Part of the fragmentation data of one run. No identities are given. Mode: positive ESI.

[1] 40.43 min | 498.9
> 20 %:
273.2 / 227.0 / 159.0
5–20 %:
495.7 / 485.3 / 457.4 / 311.3 / 228.0 / 189.0 / 175.0 / 163.1 / 91.2
≤ 5 %:
274.2

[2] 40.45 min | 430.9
> 20 %:
227.0 / 159.0
5–20 %:
429.3 / 393.3 / 361.3 / 312.3 / 228.0 / 181.0 / 160.0 / 111.9 / 88.7
≤ 5 %:
431.3 / 91.0

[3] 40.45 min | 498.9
> 20 %:
273.2 / 227.0 / 159.0
5–20 %:
496.6 / 496.2 / 456.3 / 301.2 / 259.1 / 229.0 / 228.0 / 161.0 / 160.0 / 158.9 / 158.0 / 121.0 / 91.0 / 75.9
≤ 5 %:
274.2

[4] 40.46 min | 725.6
> 20 %:
725.6 / 668.5 / 667.5 / 666.5 / 543.5 / 542.5
5–20 %:
545.1 / 544.5 / 542.7 / 520.5 / 409.2 / 362.9 / 273.2 / 227.0 / 147.0
≤ 5 %:
723.6 / 722.4 / 685.5 / 669.3 / 591.4 / 455.3 / 420.9 / 410.2 / 388.3 / 341.2 / 309.3 / 309.2 / 274.2 / 273.0 / 265.1 / 216.9 / 207.1 / 206.1 / 149.0 / 148.0 / 121.0

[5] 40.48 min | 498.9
> 20 %:
227.0 / 159.0
5–20 %:
496.6 / 496.3 / 457.2 / 429.3 / 427.3 / 284.2 / 273.2 / 267.1 / 248.1 / 231.1 / 161.1 / 139.7 / 137.0 / 93.4 / 91.0 / 83.3 / 72.7 / 60.5
≤ 5 %:
495.6 / 228.0 / 161.0

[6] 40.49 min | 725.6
> 20 %:
725.6 / 667.5 / 666.5 / 543.5 / 542.5 / 147.0
5–20 %:
668.5 / 544.5 / 430.9 / 409.2 / 362.9 / 341.2 / 273.2 / 227.0
≤ 5 %:
477.2 / 437.2 / 274.2 / 206.1 / 159.1 / 141.1 / 104.3

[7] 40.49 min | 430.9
> 20 %:
227.0 / 159.0
5–20 %:
429.3 / 429.3 / 411.3 / 388.2 / 365.3 / 365.1 / 342.4 / 333.3 / 326.3 / 311.3 / 255.3 / 226.2 / 183.0 / 181.0 / 180.1 / 165.1 / 136.7 / 102.1 / 91.0

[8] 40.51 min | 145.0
> 20 %:
134.0 / 132.0 / 124.0 / 122.0 / 106.0 / 104.0
5–20 %:
123.0 / 106.9 / 103.5 / 103.0 / 90.3

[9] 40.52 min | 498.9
> 20 %:
227.0 / 159.0
5–20 %:
435.2 / 428.3 / 427.3 / 227.1 / 160.0 / 125.0 / 120.8 / 91.0 / 60.5
≤ 5 %:
496.6 / 496.6 / 437.2 / 404.3 / 328.3 / 297.1 / 284.1 / 264.3 / 230.9 / 228.0 / 226.8 / 226.4 / 223.1 / 184.1 / 161.2 / 137.0 / 109.8

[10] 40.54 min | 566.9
> 20 %:
227.0 / 159.0
5–20 %:
564.7 / 228.0 / 160.0 / 91.0
≤ 5 %:
565.3 / 409.4 / 281.1 / 229.0 / 137.1

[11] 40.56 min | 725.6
> 20 %:
725.6 / 667.5 / 666.5 / 543.5 / 542.5 / 227.0
5–20 %:
668.5 / 544.5 / 520.5 / 409.2 / 379.3 / 267.0 / 243.9 / 159.0 / 147.0
≤ 5 %:
546.1 / 542.6 / 542.3 / 540.9 / 498.9 / 407.0 / 406.2 / 388.4 / 362.9 / 341.2 / 323.7 / 301.2 / 295.2 / 294.9 / 293.2 / 266.0 / 226.1 / 165.0 / 135.1 / 86.1 / 50.9

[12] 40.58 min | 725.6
> 20 %:
725.6 / 667.5 / 666.5 / 543.5 / 542.5 / 227.0
5–20 %:
669.7 / 668.5 / 583.5 / 544.5 / 520.5 / 460.8 / 362.9 / 362.3 / 360.3 / 294.9 / 273.2 / 242.9 / 239.6 / 159.0 / 147.0
≤ 5 %:
725.5 / 667.4 / 665.2 / 642.0 / 592.5 / 579.5 / 524.5 / 521.5 / 485.1 / 442.9 / 430.9 / 397.3 / 353.2 / 329.2 / 206.1

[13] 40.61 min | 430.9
> 20 %:
227.0 / 159.0
5–20 %:
429.3 / 429.2 / 428.3 / 393.3 / 321.1 / 311.3 / 281.2 / 228.0 / 163.9 / 161.0 / 160.0 / 106.1 / 91.0 / 51.1

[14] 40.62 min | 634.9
> 20 %:
227.0 / 159.0
5–20 %:
362.9
≤ 5 %:
430.9 / 294.9 / 229.0 / 228.0

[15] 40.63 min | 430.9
> 20 %:
159.0
5–20 %:
429.3 / 428.3 / 311.3 / 310.3 / 233.0 / 231.0 / 228.0 / 227.0 / 227.0 / 177.0 / 161.1 / 155.1 / 93.0 / 91.0

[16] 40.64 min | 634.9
> 20 %:
227.0
5–20 %:
430.9 / 362.9 / 228.0 / 159.0
≤ 5 %:
294.9

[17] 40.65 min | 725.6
> 20 %:
725.6 / 668.5 / 667.5 / 666.5 / 543.5 / 542.5
5–20 %:
544.5 / 430.9 / 401.8 / 362.9 / 345.2 / 339.3 / 289.2 / 227.0 / 159.0 / 147.0
≤ 5 %:
725.5 / 722.4 / 669.5 / 660.9 / 591.5 / 542.3 / 485.2 / 479.2 / 434.9 / 394.3 / 359.3 / 349.2 / 337.3 / 335.3 / 316.2 / 311.2 / 295.0 / 272.3 / 165.0 / 125.1

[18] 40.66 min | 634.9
> 20 %:
227.0 / 159.0
5–20 %:
362.9 / 294.9 / 229.0 / 228.0
≤ 5 %:
633.2 / 430.9 / 349.2 / 217.9

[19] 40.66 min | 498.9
> 20 %:
227.0 / 159.0 / 91.0
5–20 %:
435.2 / 399.3 / 312.2 / 296.0 / 256.3 / 230.9 / 228.0 / 161.0 / 160.0 / 144.2 / 120.6 / 118.9 / 84.7 / 51.9
≤ 5 %:
158.9

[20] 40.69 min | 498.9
> 20 %:
227.0 / 159.0
5–20 %:
496.6 / 496.3 / 495.6 / 349.2 / 248.1 / 230.9 / 228.0 / 160.0 / 133.0 / 91.0
≤ 5 %:
459.3 / 440.3 / 415.3 / 389.4 / 385.2 / 354.7 / 279.2 / 265.1 / 261.2 / 175.0 / 162.9 / 154.6

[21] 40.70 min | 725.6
> 20 %:
725.6 / 667.5 / 666.5 / 543.5 / 542.5 / 147.0
5–20 %:
668.5 / 583.5 / 544.5 / 485.2 / 349.2 / 349.0 / 227.0
≤ 5 %:
725.7 / 669.5 / 667.1 / 666.4 / 645.6 / 531.3 / 505.2 / 503.5 / 486.2 / 456.9 / 437.2 / 431.9 / 429.3 / 417.2 / 397.3 / 353.2 / 350.2 / 283.3 / 264.3 / 252.9 / 240.3 / 168.5 / 121.1

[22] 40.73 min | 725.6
> 20 %:
725.6 / 667.5 / 666.5 / 543.5 / 542.5 / 147.0
5–20 %:
685.5 / 669.5 / 668.5 / 598.5 / 545.5 / 520.5 / 485.2 / 484.6 / 422.9 / 394.3 / 371.3 / 362.9 / 227.0 / 217.1 / 159.0 / 123.1
≤ 5 %:
723.5 / 722.3 / 675.4 / 666.3 / 664.8 / 663.1 / 657.4 / 487.2 / 363.0 / 337.3 / 280.3 / 239.1 / 191.1 / 104.1

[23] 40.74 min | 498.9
> 20 %:
227.0 / 159.0
5–20 %:
497.4 / 495.4 / 431.4 / 391.2 / 299.2 / 263.2 / 255.2 / 230.9 / 160.0 / 155.0 / 131.1 / 122.9 / 121.0 / 110.4 / 91.0
≤ 5 %:
229.0

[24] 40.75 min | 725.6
> 20 %:
725.6 / 667.5 / 666.5 / 542.5
5–20 %:
668.5 / 544.5 / 543.5 / 502.5 / 362.9 / 349.2 / 242.9 / 227.0 / 159.0 / 147.0
≤ 5 %:
722.6 / 664.2 / 592.6 / 583.4 / 558.5 / 542.7 / 522.5 / 486.2 / 456.2 / 454.3 / 443.3 / 366.9 / 335.3 / 311.3 / 307.6 / 234.5 / 198.0 / 148.0 / 130.0 / 117.1 / 107.4 / 104.1

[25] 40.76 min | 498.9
> 20 %:
227.0 / 159.0
5–20 %:
295.2 / 270.3 / 264.3 / 228.0 / 221.0 / 208.1 / 177.0 / 160.0 / 158.5 / 91.0
≤ 5 %:
497.4 / 495.6 / 229.0

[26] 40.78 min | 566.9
> 20 %:
227.0 / 159.0
5–20 %:
229.0 / 228.0
≤ 5 %:
532.9 / 298.4 / 198.0 / 156.7 / 142.1

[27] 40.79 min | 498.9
> 20 %:
227.0 / 159.0
5–20 %:
497.4 / 387.2 / 379.3 / 349.2 / 299.2 / 265.2 / 230.9 / 229.0 / 228.0 / 185.1 / 158.8 / 129.0 / 91.0 / 46.3
≤ 5 %:
175.0 / 160.0

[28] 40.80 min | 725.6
> 20 %:
725.6 / 667.5 / 666.5 / 543.5 / 542.5 / 147.0
5–20 %:
668.5 / 583.5 / 544.5 / 520.5 / 362.9 / 349.2 / 337.3 / 227.0 / 174.9 / 159.0
≤ 5 %:
723.5 / 666.3 / 666.2 / 543.1 / 538.8 / 486.2 / 437.8 / 361.3 / 350.2 / 316.2 / 310.3 / 291.2 / 242.9 / 228.0 / 206.1 / 184.1 / 170.6 / 154.1 / 153.4 / 129.0

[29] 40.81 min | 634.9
> 20 %:
227.0 / 159.0
5–20 %:
362.9 / 294.9 / 228.0 / 91.0
≤ 5 %:
435.2 / 299.2 / 229.0 / 160.0

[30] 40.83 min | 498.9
> 20 %:
227.0 / 159.0
5–20 %:
299.2 / 294.9 / 229.3 / 228.0 / 162.9 / 160.0 / 137.0 / 91.0 / 76.6
≤ 5 %:
497.4 / 412.3 / 258.2 / 158.5 / 121.6

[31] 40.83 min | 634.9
> 20 %:
227.0 / 159.0
5–20 %:
362.9 / 299.2 / 294.9 / 228.0
≤ 5 %:
430.9 / 222.4

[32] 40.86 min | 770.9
> 20 %:
430.9 / 362.9 / 294.9 / 227.0
5–20 %:
498.9 / 435.2 / 431.9 / 390.3 / 385.3 / 363.9 / 299.2 / 228.0 / 211.0 / 159.0
≤ 5 %:
728.5 / 571.2 / 500.3 / 465.6 / 429.3 / 406.9 / 388.3 / 378.9 / 375.3 / 361.3 / 361.3 / 319.2 / 279.3 / 273.2 / 234.1 / 228.0 / 227.1 / 164.0 / 161.1 / 138.7 / 130.0 / 90.7

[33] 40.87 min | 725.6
> 20 %:
725.6 / 667.5 / 666.5 / 542.5
5–20 %:
723.6 / 668.5 / 543.5 / 227.0 / 147.0
≤ 5 %:
685.5 / 666.4 / 665.0 / 661.6 / 655.6 / 593.3 / 571.2 / 502.5 / 462.3 / 437.3 / 433.4 / 359.2 / 353.1 / 337.3 / 311.3 / 299.2 / 293.3 / 273.2 / 269.0 / 266.0 / 266.0 / 161.0 / 135.0 / 122.9 / 107.0

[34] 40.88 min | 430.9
> 20 %:
429.3 / 159.0
5–20 %:
393.3 / 333.3 / 317.2 / 228.0 / 227.0 / 219.2 / 217.1 / 165.1 / 161.0 / 160.0 / 141.1 / 125.1 / 91.0 / 79.9 / 48.9

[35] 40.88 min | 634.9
> 20 %:
227.0 / 159.0
5–20 %:
435.2 / 362.9 / 294.9 / 228.0
≤ 5 %:
430.9 / 299.2 / 184.5 / 160.0

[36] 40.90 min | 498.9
> 20 %:
227.0 / 159.0
5–20 %:
497.3 / 496.6 / 411.2 / 410.9 / 345.2 / 331.2 / 299.2 / 277.2 / 228.0 / 227.0 / 177.1 / 162.9 / 160.0 / 158.6 / 149.1 / 126.9 / 121.0 / 100.1 / 91.0
≤ 5 %:
230.9

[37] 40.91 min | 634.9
> 20 %:
227.0 / 159.0
5–20 %:
435.2 / 430.9 / 363.9 / 362.9 / 299.2 / 294.9 / 228.0
≤ 5 %:
369.3 / 300.2 / 229.0

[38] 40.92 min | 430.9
> 20 %:
227.0 / 159.0 / 91.0
5–20 %:
431.3 / 429.3 / 428.3 / 375.3 / 367.2 / 345.3 / 321.3 / 312.3 / 311.3 / 206.1 / 177.0 / 175.1 / 165.1 / 160.0 / 158.4 / 153.0 / 121.0 / 107.1 / 92.1

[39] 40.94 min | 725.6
> 20 %:
725.6 / 668.5 / 667.5 / 666.5 / 543.5 / 542.5 / 147.0
5–20 %:
666.6 / 544.5 / 542.6 / 521.5 / 521.5 / 446.9 / 402.1 / 393.3 / 385.2 / 380.2 / 365.2 / 363.9 / 338.3 / 337.3 / 315.2 / 313.0 / 311.3 / 242.9 / 229.0 / 227.0 / 206.1 / 184.1 / 159.0 / 149.1 / 148.0 / 121.0 / 79.8
≤ 5 %:
430.9 / 294.9

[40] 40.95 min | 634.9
> 20 %:
227.0
5–20 %:
362.9 / 294.9 / 228.0 / 159.0
≤ 5 %:
430.9 / 299.2

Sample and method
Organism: Homo sapiens
Acquired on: maXis
This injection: clinical group: non-CF healthy; material: sputum; method: maXis instrument, HPLC
Study: CF sputum HPLC CF v non-CF maxis
MassIVE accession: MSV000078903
